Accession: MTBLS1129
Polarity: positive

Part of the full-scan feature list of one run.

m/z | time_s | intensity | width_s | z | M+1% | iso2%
784.812 | 204 | 1.0e4 | 2 | - | - | -
784.614 | 204 | 9.8e3 | 3 | - | - | -
785.015 | 204 | 7.5e3 | 3 | - | - | -
692.136 | 204 | 7.3e3 | 4 | - | - | -
272.936 | 204 | 7.0e3 | 2 | - | - | -
820.188 | 204 | 6.4e3 | 2 | - | - | -
692.300 | 204 | 6.1e3 | 4 | - | - | -
784.408 | 204 | 4.4e3 | 2 | 1 | 73 | -
560.876 | 204 | 4.3e3 | 2 | - | - | -
612.839 | 204 | 6.7e3 | 3 | 2 | 109 | -
732.386 | 204 | 6.3e3 | 2 | 2 | 55 | -
922.953 | 204 | 5.0e3 | 4 | - | - | -
785.219 | 204 | 4.4e3 | 2 | - | - | -
626.327 | 205 | 1.2e4 | 2 | - | - | -
613.089 | 205 | 1.0e4 | 2 | - | - | -
782.154 | 205 | 9.5e3 | 2 | 2 | 57 | -
782.404 | 205 | 8.9e3 | 2 | - | - | -
521.773 | 205 | 8.2e3 | 2 | 3 | 58 | -
584.353 | 205 | 6.1e3 | 2 | - | - | -
626.528 | 205 | 5.9e3 | 3 | - | - | -
732.643 | 205 | 4.9e3 | 2 | - | - | -
633.509 | 205 | 4.5e3 | 3 | - | - | -
473.274 | 205 | 2.7e4 | 2 | 2 | 54 | -
625.927 | 205 | 2.2e4 | 3 | - | - | -
625.728 | 205 | 1.2e4 | 2 | - | - | -
817.167 | 205 | 6.8e3 | 2 | 1 | 62 | -
425.689 | 205 | 5.6e3 | 2 | 2 | 59 | -
521.605 | 205 | 5.4e3 | 2 | 3 | 144 | -
692.382 | 205 | 4.7e3 | 3 | - | - | -
545.455 | 205 | 3.3e4 | 2 | - | - | -
653.943 | 205 | 2.9e4 | 2 | 1 | 29 | -
545.120 | 205 | 2.0e4 | 2 | 1 | 12 | -
654.744 | 205 | 1.7e4 | 2 | - | - | -
817.431 | 205 | 1.7e4 | 3 | 2 | 64 | -
626.122 | 205 | 1.5e4 | 3 | - | - | -
545.789 | 205 | 1.3e4 | 2 | - | - | -
817.175 | 205 | 9.8e3 | 2 | 2 | 147 | -
812.417 | 205 | 8.8e3 | 2 | 1 | 51 | -
661.936 | 205 | 7.7e3 | 2 | - | - | -
661.731 | 205 | 7.6e3 | 2 | - | - | -
388.193 | 205 | 6.3e3 | 2 | 2 | 47 | -
493.912 | 205 | 5.4e3 | 2 | 3 | 90 | -
551.611 | 205 | 5.3e3 | 2 | 3 | 71 | -
551.780 | 205 | 4.9e3 | 3 | - | - | -
771.999 | 205 | 4.4e3 | 2 | - | - | -
661.532 | 205 | 4.4e3 | 2 | - | - | -
721.385 | 206 | 1.5e4 | 2 | 2 | 67 | -
203.063 | 206 | 1.4e4 | 3 | 1 | 16 | -
582.019 | 206 | 8.3e3 | 3 | - | - | -
805.586 | 206 | 5.8e3 | 2 | - | - | -
728.396 | 206 | 5.6e3 | 2 | 3 | 109 | -
826.914 | 206 | 5.1e3 | 3 | - | - | -
678.694 | 206 | 2.4e4 | 2 | - | - | -
678.523 | 206 | 2.1e4 | 2 | 3 | 94 | -
679.027 | 206 | 1.2e4 | 2 | - | - | -
581.887 | 206 | 1.0e4 | 3 | - | - | -
814.230 | 206 | 9.9e3 | 2 | - | - | -
814.427 | 206 | 9.9e3 | 3 | - | - | -
805.387 | 206 | 9.2e3 | 2 | - | - | -
678.361 | 206 | 9.2e3 | 2 | 1 | 39 | -
814.022 | 206 | 7.9e3 | 3 | - | - | -
805.191 | 206 | 7.3e3 | 2 | - | - | -
830.767 | 206 | 7.0e3 | 2 | - | - | -
525.794 | 206 | 6.3e3 | 2 | 2 | 59 | -
814.626 | 206 | 5.6e3 | 3 | - | - | -
581.594 | 206 | 4.6e3 | 2 | - | - | -
453.173 | 206 | 4.3e3 | 2 | - | - | -
842.600 | 206 | 5.0e3 | 2 | - | - | -
842.392 | 206 | 5.0e3 | 2 | - | - | -
582.166 | 206 | 4.8e3 | 2 | - | - | -
842.804 | 206 | 4.5e3 | 2 | - | - | -
805.782 | 206 | 4.4e3 | 3 | - | - | -
637.865 | 207 | 1.4e4 | 2 | 1 | 33 | -
758.994 | 207 | 1.6e4 | 2 | - | - | -
632.665 | 207 | 1.4e4 | 2 | 3 | 80 | -
632.828 | 207 | 1.4e4 | 2 | - | - | -
758.798 | 207 | 7.3e3 | 3 | - | - | -
632.498 | 207 | 6.7e3 | 2 | 1 | 33 | -
759.193 | 207 | 1.8e4 | 3 | - | - | -
632.836 | 207 | 1.7e4 | 2 | - | - | -
759.396 | 207 | 1.4e4 | 2 | - | - | -
759.593 | 207 | 8.1e3 | 2 | - | - | -
633.165 | 207 | 6.1e3 | 2 | - | - | -
948.480 | 207 | 4.6e3 | 2 | - | - | -
488.500 | 207 | 1.2e4 | 2 | - | - | -
650.664 | 207 | 1.1e4 | 2 | - | - | -
651.328 | 207 | 6.2e3 | 3 | - | - | -
533.795 | 207 | 6.0e3 | 2 | 2 | 66 | -
956.520 | 207 | 5.5e3 | 2 | 2 | 107 | -
361.524 | 208 | 2.1e4 | 2 | 3 | 60 | -
541.781 | 208 | 1.8e4 | 2 | 2 | 62 | -
488.253 | 208 | 1.2e4 | 2 | 2 | 48 | -
523.042 | 208 | 5.9e3 | 1 | - | - | -
645.333 | 208 | 4.4e3 | 3 | 3 | 114 | -
760.660 | 208 | 2.7e4 | 2 | 2 | 50 | -
648.341 | 208 | 2.6e4 | 2 | 1 | 26 | -
760.908 | 208 | 2.4e4 | 2 | - | - | -
540.620 | 208 | 2.0e4 | 2 | 3 | 64 | -
649.143 | 208 | 1.5e4 | 2 | - | - | -
760.409 | 208 | 1.5e4 | 3 | 1 | 47 | -
810.170 | 208 | 1.1e4 | 2 | 1 | 58 | -
541.123 | 208 | 6.7e3 | 2 | - | - | -
819.916 | 208 | 5.2e3 | 3 | 2 | 71 | -
415.761 | 208 | 4.9e3 | 2 | 2 | 53 | -
655.930 | 208 | 4.9e3 | 2 | - | - | -
820.160 | 208 | 4.8e3 | 2 | - | - | -
648.944 | 208 | 2.7e4 | 2 | - | - | -
810.422 | 208 | 2.0e4 | 2 | 2 | 63 | -
540.791 | 208 | 2.0e4 | 2 | - | - | -
810.673 | 208 | 1.9e4 | 2 | - | - | -
600.306 | 208 | 1.9e4 | 3 | - | - | -
600.508 | 208 | 1.8e4 | 2 | - | - | -
600.106 | 208 | 1.4e4 | 2 | - | - | -
750.129 | 208 | 1.2e4 | 3 | 2 | 58 | -
540.451 | 208 | 9.9e3 | 3 | - | - | -
656.132 | 208 | 9.2e3 | 2 | - | - | -
656.333 | 208 | 8.9e3 | 2 | - | - | -
656.532 | 208 | 6.4e3 | 2 | - | - | -
770.150 | 208 | 6.3e3 | 2 | - | - | -
616.320 | 208 | 4.9e3 | 3 | - | - | -
573.278 | 208 | 4.8e3 | 2 | 2 | 62 | -
727.887 | 208 | 4.6e3 | 2 | 2 | 52 | -
537.617 | 208 | 4.3e3 | 2 | 3 | 64 | -
616.522 | 208 | 4.2e3 | 2 | - | - | -
646.205 | 209 | 1.1e4 | 2 | - | - | -
600.705 | 209 | 1.1e4 | 3 | - | - | -
753.735 | 209 | 9.8e3 | 2 | - | - | -
304.248 | 209 | 8.6e3 | 2 | - | - | -
749.876 | 209 | 7.9e3 | 2 | 2 | 132 | -
753.568 | 209 | 7.8e3 | 2 | 3 | 117 | -
646.489 | 209 | 6.8e3 | 1 | - | - | -
600.909 | 209 | 5.3e3 | 3 | - | - | -
616.330 | 209 | 4.3e3 | 4 | - | - | -
754.070 | 209 | 5.4e3 | 3 | - | - | -
654.856 | 209 | 4.4e3 | 2 | - | - | -
610.573 | 210 | 1.2e4 | 3 | - | - | -
610.326 | 210 | 8.5e3 | 2 | 2 | 98 | -
620.063 | 210 | 5.5e3 | 2 | 2 | 38 | -
273.955 | 210 | 4.5e3 | 10 | - | - | -
620.312 | 210 | 4.3e3 | 1 | - | - | -
813.435 | 210 | 9.7e3 | 3 | 3 | 118 | -
199.187 | 210 | 4.5e3 | 73 | - | - | -
646.345 | 211 | 1.2e4 | 4 | - | - | -
331.206 | 211 | 8.8e3 | 3 | - | - | -
185.117 | 211 | 4.5e3 | 3 | - | - | -
98.984 | 211 | 4.4e3 | 3 | - | - | -
316.055 | 211 | 1.5e4 | 1 | - | - | -
188.919 | 211 | 1.2e4 | 1 | - | - | -
231.908 | 211 | 9.8e3 | 20 | - | - | -
318.879 | 211 | 9.4e3 | 2 | - | - | -
151.034 | 211 | 8.1e3 | 24 | - | - | -
770.919 | 211 | 1.6e4 | 2 | 2 | 86 | -
646.091 | 211 | 1.4e4 | 3 | - | - | -
526.936 | 211 | 7.6e3 | 2 | 3 | 88 | -
781.088 | 212 | 1.3e4 | 2 | 3 | 157 | -
623.523 | 212 | 2.1e4 | 3 | - | - | -
630.916 | 212 | 6.1e3 | 2 | - | - | -
763.433 | 212 | 5.8e3 | 2 | 2 | 94 | -
519.267 | 212 | 4.4e3 | 2 | - | - | -
778.152 | 212 | 2.4e4 | 3 | 1 | 47 | -
630.512 | 212 | 1.2e4 | 2 | - | - | -
630.715 | 212 | 1.0e4 | 3 | - | - | -
787.886 | 212 | 8.8e3 | 2 | - | - | -
630.315 | 212 | 7.2e3 | 2 | - | - | -
787.632 | 212 | 5.7e3 | 1 | 2 | 134 | -
783.895 | 212 | 4.8e3 | 2 | - | - | -
836.846 | 212 | 4.7e3 | 2 | - | - | -
698.040 | 212 | 4.4e3 | 2 | - | - | -
525.596 | 212 | 4.3e3 | 2 | 3 | 70 | -
171.148 | 213 | 3.0e4 | 2 | 1 | 9 | -
697.542 | 213 | 1.3e4 | 2 | - | - | -
697.371 | 213 | 9.8e3 | 3 | - | - | -
936.539 | 213 | 5.9e3 | 2 | 1 | 52 | -
598.033 | 213 | 5.7e3 | 3 | - | - | -
487.747 | 213 | 5.7e3 | 2 | - | - | -
598.177 | 213 | 4.9e3 | 2 | - | - | -
551.789 | 213 | 8.9e3 | 2 | 2 | 62 | -
788.403 | 213 | 8.6e3 | 4 | 1 | 22 | -
588.900 | 213 | 5.6e3 | 2 | - | - | -
544.023 | 213 | 5.2e3 | 2 | - | - | -
589.104 | 213 | 4.9e3 | 2 | - | - | -
737.735 | 213 | 4.4e3 | 3 | - | - | -
678.776 | 213 | 2.6e4 | 3 | - | - | -
788.610 | 213 | 7.6e3 | 2 | - | - | -
711.183 | 213 | 7.0e3 | 2 | - | - | -
711.383 | 213 | 5.8e3 | 2 | - | - | -
788.807 | 213 | 5.7e3 | 2 | - | - | -
657.173 | 213 | 5.5e3 | 2 | 2 | 54 | -
888.726 | 213 | 5.1e3 | 2 | - | - | -
543.775 | 213 | 4.3e3 | 2 | 2 | 83 | -
847.963 | 214 | 2.8e4 | 2 | 2 | 62 | -
848.214 | 214 | 2.6e4 | 2 | - | - | -
678.974 | 214 | 1.9e4 | 2 | - | - | -
678.374 | 214 | 1.8e4 | 2 | 1 | 31 | -
847.714 | 214 | 1.5e4 | 2 | 1 | 66 | -
679.176 | 214 | 1.1e4 | 2 | - | - | -
686.167 | 214 | 9.9e3 | 2 | - | - | -
686.362 | 214 | 9.7e3 | 2 | - | - | -
689.879 | 214 | 8.7e3 | 2 | 2 | 48 | -
686.565 | 214 | 7.6e3 | 2 | - | - | -
857.449 | 214 | 7.4e3 | 2 | 2 | 64 | -
657.340 | 214 | 6.7e3 | 3 | - | - | -
888.480 | 214 | 6.6e3 | 2 | 2 | 54 | -
710.984 | 214 | 5.8e3 | 2 | - | - | -
685.962 | 214 | 5.3e3 | 2 | - | - | -
689.635 | 214 | 5.0e3 | 2 | - | - | -
679.367 | 214 | 4.5e3 | 2 | - | - | -
678.571 | 214 | 2.8e4 | 3 | 1 | 8 | -
686.159 | 214 | 9.3e3 | 3 | - | - | -
857.694 | 214 | 5.6e3 | 2 | - | - | -
730.892 | 214 | 5.1e3 | 2 | - | - | -
690.126 | 214 | 4.8e3 | 2 | - | - | -
594.545 | 214 | 1.8e4 | 2 | 2 | 38 | -
594.290 | 214 | 1.5e4 | 2 | 2 | 87 | -
792.053 | 214 | 1.1e4 | 2 | 3 | 121 | -
786.728 | 214 | 5.9e3 | 2 | 3 | 144 | -
760.660 | 216 | 2.2e4 | 2 | 2 | 47 | -
760.909 | 216 | 1.8e4 | 3 | - | - | -
760.411 | 216 | 1.2e4 | 2 | 1 | 41 | -
695.882 | 216 | 1.7e4 | 2 | 2 | 68 | -
716.220 | 216 | 1.6e4 | 2 | 3 | 100 | -
716.724 | 216 | 1.1e4 | 2 | - | - | -
476.909 | 216 | 1.1e4 | 2 | 3 | 78 | -
859.462 | 216 | 9.0e3 | 3 | - | - | -
714.857 | 216 | 8.4e3 | 2 | 1 | 30 | -
614.189 | 216 | 8.2e3 | 3 | - | - | -
706.873 | 216 | 7.9e3 | 2 | 2 | 76 | -
614.330 | 216 | 7.4e3 | 3 | - | - | -
859.656 | 216 | 7.3e3 | 3 | - | - | -
614.046 | 216 | 6.9e3 | 3 | - | - | -
770.147 | 216 | 6.5e3 | 2 | - | - | -
613.341 | 216 | 5.8e3 | 2 | 2 | 72 | -
616.319 | 216 | 5.0e3 | 2 | - | - | -
940.484 | 216 | 4.8e3 | 2 | 2 | 68 | -
859.863 | 216 | 4.4e3 | 3 | - | - | -
716.385 | 216 | 2.1e4 | 2 | - | - | -
859.262 | 216 | 6.4e3 | 3 | - | - | -
614.472 | 216 | 5.0e3 | 3 | - | - | -
217.104 | 217 | 4.5e3 | 3 | - | - | -
295.050 | 217 | 4.5e3 | 3 | - | - | -
149.059 | 217 | 1.3e4 | 3 | 1 | 10 | -
199.129 | 217 | 6.6e3 | 1 | - | - | -
861.428 | 218 | 1.5e4 | 3 | 3 | 141 | -
272.933 | 218 | 8.5e3 | 38 | - | - | -
655.809 | 218 | 7.1e3 | 3 | 2 | 95 | -
525.251 | 218 | 6.8e3 | 2 | - | - | -
874.410 | 218 | 4.3e3 | 2 | 3 | 80 | -
656.061 | 218 | 9.3e3 | 2 | 2 | 53 | -
525.052 | 218 | 7.9e3 | 2 | - | - | -
524.855 | 218 | 6.0e3 | 2 | - | - | -
312.152 | 218 | 5.0e3 | 3 | - | - | -
745.885 | 218 | 7.6e3 | 2 | 2 | 56 | -
597.113 | 218 | 6.2e3 | 2 | - | - | -
745.636 | 218 | 5.4e3 | 2 | 2 | 124 | -
981.193 | 218 | 5.4e3 | 2 | 3 | 184 | -
596.710 | 218 | 4.5e3 | 2 | - | - | -
597.313 | 218 | 4.3e3 | 2 | - | - | -
736.148 | 219 | 2.6e4 | 2 | 1 | 40 | -
766.096 | 219 | 1.5e4 | 2 | 3 | 133 | -
639.142 | 219 | 9.3e3 | 3 | - | - | -
786.425 | 219 | 8.5e3 | 2 | 3 | 125 | -
596.912 | 219 | 7.4e3 | 2 | - | - | -
798.415 | 219 | 1.2e4 | 2 | 2 | 58 | -
638.936 | 219 | 1.2e4 | 3 | - | - | -
798.668 | 219 | 1.1e4 | 2 | - | - | -
639.337 | 219 | 7.3e3 | 2 | - | - | -
638.736 | 219 | 7.3e3 | 2 | - | - | -
798.166 | 219 | 6.4e3 | 2 | - | - | -
756.154 | 219 | 5.2e3 | 2 | 2 | 46 | -
756.406 | 219 | 4.3e3 | 2 | - | - | -
724.643 | 219 | 4.3e3 | 2 | - | - | -
794.428 | 219 | 6.2e3 | 2 | 2 | 64 | -
794.671 | 219 | 5.5e3 | 2 | - | - | -
670.860 | 219 | 4.5e3 | 2 | 2 | 54 | -
768.422 | 219 | 4.4e3 | 3 | - | - | -
218.151 | 220 | 5.6e3 | 26 | - | - | -
884.676 | 221 | 1.6e4 | 3 | - | - | -
711.399 | 221 | 8.8e3 | 2 | 2 | 85 | -
737.402 | 221 | 2.1e4 | 2 | - | - | -
884.682 | 221 | 1.8e4 | 3 | - | - | -
884.880 | 221 | 1.5e4 | 1 | - | - | -
737.237 | 221 | 1.3e4 | 2 | 3 | 117 | -
884.480 | 221 | 1.3e4 | 2 | 1 | 24 | -
885.085 | 221 | 1.1e4 | 2 | - | - | -
737.736 | 221 | 1.1e4 | 3 | - | - | -
239.966 | 221 | 7.6e3 | 75 | - | - | -
885.280 | 221 | 5.5e3 | 2 | - | - | -
743.734 | 221 | 5.2e3 | 2 | - | - | -
147.035 | 221 | 4.4e3 | 68 | - | - | -
737.050 | 221 | 1.2e4 | 2 | - | - | -
736.703 | 221 | 8.7e3 | 2 | - | - | -
749.353 | 221 | 6.2e3 | 2 | 3 | 113 | -
884.282 | 221 | 5.7e3 | 2 | - | - | -
562.269 | 221 | 5.3e3 | 2 | 2 | 99 | -
547.780 | 222 | 6.5e3 | 2 | 2 | 64 | -
562.518 | 222 | 5.4e3 | 3 | 2 | 44 | -
156.040 | 222 | 9.4e3 | 315 | - | - | -
255.942 | 223 | 1.2e4 | 3 | - | - | -
236.999 | 223 | 5.8e3 | 34 | - | - | -
126.994 | 223 | 4.2e3 | 3 | - | - | -
818.790 | 224 | 3.4e4 | 2 | 3 | 141 | -
857.464 | 224 | 2.4e4 | 2 | 3 | 134 | -
653.089 | 224 | 1.1e4 | 2 | 2 | 44 | -
624.085 | 224 | 1.0e4 | 3 | 2 | 42 | -
643.599 | 224 | 8.9e3 | 2 | - | - | -
623.828 | 224 | 8.1e3 | 1 | 2 | 87 | -
614.591 | 224 | 7.5e3 | 2 | - | - | -
652.837 | 224 | 7.4e3 | 2 | 2 | 115 | -
614.341 | 224 | 6.4e3 | 2 | 2 | 90 | -
815.037 | 224 | 5.9e3 | 2 | - | - | -
643.348 | 224 | 5.8e3 | 2 | 2 | 111 | -
831.432 | 224 | 5.4e3 | 2 | 3 | 133 | -
870.113 | 224 | 5.3e3 | 2 | 3 | 107 | -
814.634 | 224 | 5.0e3 | 2 | - | - | -
522.671 | 224 | 4.7e3 | 2 | - | - | -
818.779 | 224 | 3.2e4 | 2 | 3 | 147 | -
752.666 | 224 | 5.2e3 | 3 | 2 | 55 | -
337.226 | 225 | 1.1e4 | 2 | - | - | -
184.002 | 225 | 1.4e4 | 243 | - | - | -
326.084 | 225 | 9.2e3 | 2 | - | - | -
837.453 | 226 | 1.5e4 | 2 | - | - | -
837.256 | 226 | 1.3e4 | 2 | - | - | -
837.856 | 226 | 8.0e3 | 2 | - | - | -
837.056 | 226 | 5.5e3 | 2 | - | - | -
838.057 | 226 | 5.1e3 | 2 | - | - | -
126.989 | 226 | 4.7e3 | 22 | - | - | -
772.910 | 226 | 8.6e3 | 2 | 1 | 62 | -
913.890 | 226 | 2.7e4 | 3 | 1 | 25 | -
773.169 | 226 | 1.7e4 | 2 | 2 | 56 | -
773.417 | 226 | 1.5e4 | 3 | - | - | -
921.684 | 226 | 6.7e3 | 3 | - | - | -
768.570 | 226 | 6.5e3 | 3 | - | - | -
922.083 | 226 | 5.5e3 | 2 | - | - | -
765.576 | 226 | 4.3e3 | 2 | 2 | 57 | -
914.295 | 227 | 3.1e4 | 3 | - | - | -
761.746 | 227 | 3.0e4 | 2 | 3 | 134 | -
913.901 | 227 | 2.7e4 | 3 | 1 | 24 | -
762.251 | 227 | 2.7e4 | 2 | - | - | -
914.495 | 227 | 2.3e4 | 2 | - | - | -
761.583 | 227 | 1.5e4 | 3 | 1 | 55 | -
914.693 | 227 | 1.2e4 | 3 | - | - | -
768.240 | 227 | 1.1e4 | 3 | - | - | -
913.694 | 227 | 1.1e4 | 2 | - | - | -
768.071 | 227 | 7.3e3 | 2 | 3 | 139 | -
921.879 | 227 | 6.1e3 | 2 | - | - | -
921.487 | 227 | 5.6e3 | 2 | - | - | -
658.777 | 227 | 4.4e3 | 2 | - | - | -
929.155 | 227 | 7.5e3 | 1 | 3 | 165 | -
706.858 | 227 | 5.7e3 | 2 | 2 | 51 | -
697.368 | 227 | 4.8e3 | 2 | 2 | 62 | -
385.147 | 228 | 1.5e4 | 2 | - | - | -
758.567 | 229 | 5.6e3 | 19 | - | - | -
204.173 | 229 | 5.0e3 | 3 | - | - | -
872.225 | 230 | 1.8e4 | 2 | - | - | -
871.976 | 230 | 1.7e4 | 2 | 2 | 71 | -
844.254 | 230 | 1.0e4 | 2 | - | - | -
844.453 | 230 | 8.3e3 | 3 | - | - | -
844.053 | 230 | 8.1e3 | 2 | - | - | -
871.722 | 230 | 8.6e3 | 2 | - | - | -
844.659 | 230 | 4.3e3 | 3 | - | - | -
255.942 | 230 | 1.1e4 | 6 | - | - | -
886.806 | 230 | 4.9e3 | 2 | - | - | -
782.563 | 230 | 4.4e3 | 8 | - | - | -
361.200 | 231 | 6.8e3 | 3 | - | - | -
742.650 | 231 | 6.0e3 | 3 | 2 | 59 | -
218.148 | 231 | 5.2e3 | 3 | - | - | -
819.440 | 231 | 4.6e3 | 3 | - | - | -
867.065 | 231 | 1.2e4 | 3 | - | - | -
778.419 | 231 | 8.6e3 | 3 | - | - | -
290.945 | 231 | 4.5e3 | 125 | - | - | -
866.667 | 232 | 1.1e4 | 3 | - | - | -
778.426 | 232 | 1.0e4 | 3 | - | - | -
622.741 | 232 | 8.8e3 | 3 | - | - | -
867.271 | 232 | 8.7e3 | 3 | - | - | -
622.942 | 232 | 8.5e3 | 2 | - | - | -
778.174 | 232 | 8.1e3 | 2 | 2 | 50 | -
742.659 | 232 | 6.4e3 | 3 | 2 | 56 | -
623.145 | 232 | 5.6e3 | 2 | - | - | -
622.542 | 232 | 5.5e3 | 2 | - | - | -
866.462 | 232 | 5.0e3 | 2 | 1 | 83 | -
866.874 | 232 | 1.4e4 | 3 | - | - | -
353.232 | 232 | 9.7e3 | 3 | - | - | -
393.223 | 232 | 8.1e3 | 3 | - | - | -
777.922 | 232 | 5.5e3 | 2 | - | - | -
317.210 | 232 | 4.8e3 | 2 | - | - | -
906.486 | 232 | 4.6e3 | 2 | 3 | 120 | -
715.055 | 233 | 4.7e3 | 2 | - | - | -
853.123 | 234 | 5.4e3 | 2 | - | - | -
699.130 | 235 | 1.4e4 | 2 | 2 | 47 | -
663.616 | 235 | 6.0e3 | 2 | - | - | -
931.503 | 235 | 4.9e3 | 3 | 3 | 152 | -
708.617 | 235 | 4.7e3 | 2 | - | - | -
818.944 | 235 | 1.3e4 | 2 | 2 | 60 | -
819.188 | 235 | 1.3e4 | 3 | - | - | -
698.881 | 235 | 8.9e3 | 2 | 2 | 127 | -
783.420 | 235 | 7.2e3 | 3 | 2 | 58 | -
663.357 | 235 | 5.2e3 | 3 | 2 | 103 | -
655.955 | 235 | 4.5e3 | 2 | - | - | -
666.358 | 235 | 4.3e3 | 2 | - | - | -
655.557 | 236 | 1.3e4 | 3 | - | - | -
